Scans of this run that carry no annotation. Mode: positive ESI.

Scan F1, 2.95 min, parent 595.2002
59.0623:24 279.2279:2 392.3557:10 524.4590:9 535.3737:6 542.4662:17 560.4451:6 560.4751:48 577.4889:3 578.4843:22 595.2073:100

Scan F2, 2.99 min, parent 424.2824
88.1165:1 96.9920:3 102.1243:1 194.0920:1 222.1263:2 237.1472:27 239.1465:8 252.1378:1 265.1374:1 266.1512:9 282.1469:2 310.1523:2 323.2050:3 337.2218:2 341.1815:2 375.2915:3 407.3454:6 422.2631:13 424.2812:100

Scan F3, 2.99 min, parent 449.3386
59.0630:32 366.2012:5 367.2716:5 407.2828:3 413.3409:3 449.3453:100

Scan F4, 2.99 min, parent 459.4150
69.0502:2 74.0970:45 88.1124:11 459.4114:100

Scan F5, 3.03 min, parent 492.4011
88.1144:5 101.1098:5 102.1281:84 163.0204:4 251.0433:24 307.1085:51 320.3375:12 325.2182:7 338.3387:6 363.1701:78 405.2393:4 411.0899:4 419.2353:33 433.2635:7 434.2629:3 475.1981:5 475.2965:100 475.3792:5

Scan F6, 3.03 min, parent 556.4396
133.0854:7 177.1108:6 207.0313:4 223.0595:3 223.0689:2 225.0629:3 267.0005:3 268.0030:4 268.9994:3 281.0516:3 282.0521:2 283.0445:5 283.0564:2 297.0813:2 355.0536:3 355.0730:3 356.0710:4 357.0665:16 371.1068:9 371.2295:22 372.0981:10 373.0980:25 431.0871:3 521.4212:2 539.1466:4 539.4014:2 539.4223:3 556.4406:100

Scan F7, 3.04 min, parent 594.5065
279.2301:6 391.3541:5 405.3706:9 435.3473:3 477.3965:4 523.4486:8 541.4603:14 559.4675:100 577.4807:50

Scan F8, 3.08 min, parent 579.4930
59.0635:4 95.0838:2 185.1131:2 263.2365:2 279.2245:2 391.3911:2 405.3792:2 419.3862:3 449.3591:2 451.3741:2 507.4443:2 519.2936:2 519.3707:2 543.4708:9 561.4831:49 562.3184:2 579.4928:100

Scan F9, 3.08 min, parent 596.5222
279.2296:6 403.3556:8 525.4589:5 533.4570:4 543.4738:22 561.4838:100 578.4844:4 579.4927:37

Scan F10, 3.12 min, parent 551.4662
59.0615:4 121.1012:3 247.2075:4 279.2242:3 387.3346:5 491.2188:17 491.2363:8 491.3098:8 497.4308:9 515.4395:10 515.4634:5 533.4589:71 551.4603:100

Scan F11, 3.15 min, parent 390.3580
88.1152:6 95.0835:3 100.1160:7 104.9940:4 147.1117:4 203.1781:3 227.2088:3 307.1881:6 316.2221:4 329.2454:12 330.2154:4 330.2449:84 349.0621:27 355.2841:22 355.2984:6 373.1945:21 373.2774:12 390.3586:100

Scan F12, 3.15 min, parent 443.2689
309.2092:78 323.2254:100 341.2295:4 383.2460:26 383.2883:4

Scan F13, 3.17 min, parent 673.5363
329.2421:100 367.2813:17 389.2648:5 613.4990:4 673.5322:64

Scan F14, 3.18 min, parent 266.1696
55.0602:1 88.1101:2 101.0599:2 109.0384:1 123.0162:2 123.0518:2 127.0838:1 141.0744:1 141.1356:2 165.0621:6 166.1270:1 167.0415:3 182.0649:2 182.0945:8 183.1460:3 206.1297:3 220.1603:4 223.1364:2 224.1006:7 224.1414:11 224.1738:6 231.1223:1 231.1705:3 266.1729:100

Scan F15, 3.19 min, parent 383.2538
309.2081:6 323.2253:100 383.2540:67

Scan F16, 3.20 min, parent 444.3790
59.0630:40 100.1134:2 309.2092:2 310.2161:4 323.2261:2 324.2286:8 384.2492:3 444.3790:100

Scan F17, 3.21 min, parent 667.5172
309.2086:21 323.2248:17 327.2129:1 367.2822:1 383.2465:4 563.2503:2 604.4698:1 607.4936:10 667.5181:100

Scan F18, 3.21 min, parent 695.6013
350.3046:10 351.3051:100 580.5357:15 635.4557:7 695.5969:30

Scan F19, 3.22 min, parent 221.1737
83.0019:100 91.0564:22 98.9748:30 100.9754:51 102.9650:31 107.0890:8 110.0767:16 121.0666:34 133.0974:9 137.0530:90 143.0166:67 143.0519:95 145.0564:18 160.9933:19 161.0363:19 161.0595:39 161.1025:32 179.0963:10 179.1124:51 203.0855:44 206.1117:44

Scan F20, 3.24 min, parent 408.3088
81.0197:15 94.0265:6 136.0722:4 149.0230:53 150.0894:6 164.1044:7 167.0331:7 178.1188:8 192.1348:6 206.1508:10 220.1674:10 221.1744:83 222.1828:5 248.1623:6 249.1704:5 250.1773:100 266.1720:28 279.1584:6 294.1661:6 362.3018:26 391.2840:30 408.3080:71

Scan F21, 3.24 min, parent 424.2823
96.9935:4 133.0883:2 194.0917:2 222.1246:5 237.1477:56 239.1486:8 265.1478:3 266.1493:12 323.2253:10 389.3445:2 407.3026:2 407.3336:4 424.2808:100

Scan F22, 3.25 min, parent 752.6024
184.0707:27 221.1746:46 222.1825:4 250.1773:33 266.1707:23 294.1682:4 362.2972:8 362.3109:8 367.1971:4 391.2715:5 408.3046:100 692.4188:5 752.6002:34

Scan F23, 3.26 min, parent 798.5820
149.0225:7 167.0344:3 184.0718:2 206.1497:2 220.1665:4 221.1747:27 222.1851:2 249.1697:3 250.1781:25 266.1729:11 279.1593:5 294.1690:3 362.3025:10 391.2851:33 408.3089:55 413.2669:48 780.5215:2 798.5775:100

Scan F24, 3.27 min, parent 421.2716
57.0710:3 113.0017:17 169.0254:70 256.9926:7 320.1961:3 325.0330:3 326.0445:6 338.1671:4 338.1970:3 404.3396:6 421.2711:100

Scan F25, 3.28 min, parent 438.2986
113.0000:14 169.0249:71 239.1469:4 421.2697:100 438.2962:23

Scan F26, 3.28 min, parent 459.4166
69.0444:3 69.0532:1 74.1005:25 88.1133:8 399.2623:18 415.3257:4 459.4124:100

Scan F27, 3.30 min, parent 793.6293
167.0266:4 184.0755:15 220.1659:12 221.1735:50 249.1627:7 250.1717:22 250.1822:12 266.1693:14 362.3072:4 386.3236:19 391.2809:24 408.3101:100 673.4131:18 689.4750:6 731.4337:8 733.3988:6 733.4371:6 775.5216:10 775.5536:20 775.5840:13 776.5655:6

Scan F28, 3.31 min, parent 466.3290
74.0976:3 169.0261:10 191.1334:1 207.0331:5 208.0363:1 222.1264:1 223.0639:7 223.1299:2 224.0648:4 225.0633:7 239.1545:3 281.1604:1 323.2317:2 379.2350:4 383.1861:3 383.2419:5 403.3671:3 406.2337:2 407.2215:2 413.3365:2 420.3749:3 421.2747:1 431.0740:9 431.3368:7 449.0991:6 449.3022:1 449.3515:5 466.3289:100

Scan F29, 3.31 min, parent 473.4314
88.1130:66 301.1397:6 353.2238:3 353.2380:4 413.2668:100 414.2787:4 415.2691:4 420.3844:4 456.2382:3 473.4311:57

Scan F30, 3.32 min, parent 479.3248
59.0630:7 88.1137:100 89.1169:22 443.3721:3 461.3798:10 479.3231:20

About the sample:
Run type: pooled QC
Method: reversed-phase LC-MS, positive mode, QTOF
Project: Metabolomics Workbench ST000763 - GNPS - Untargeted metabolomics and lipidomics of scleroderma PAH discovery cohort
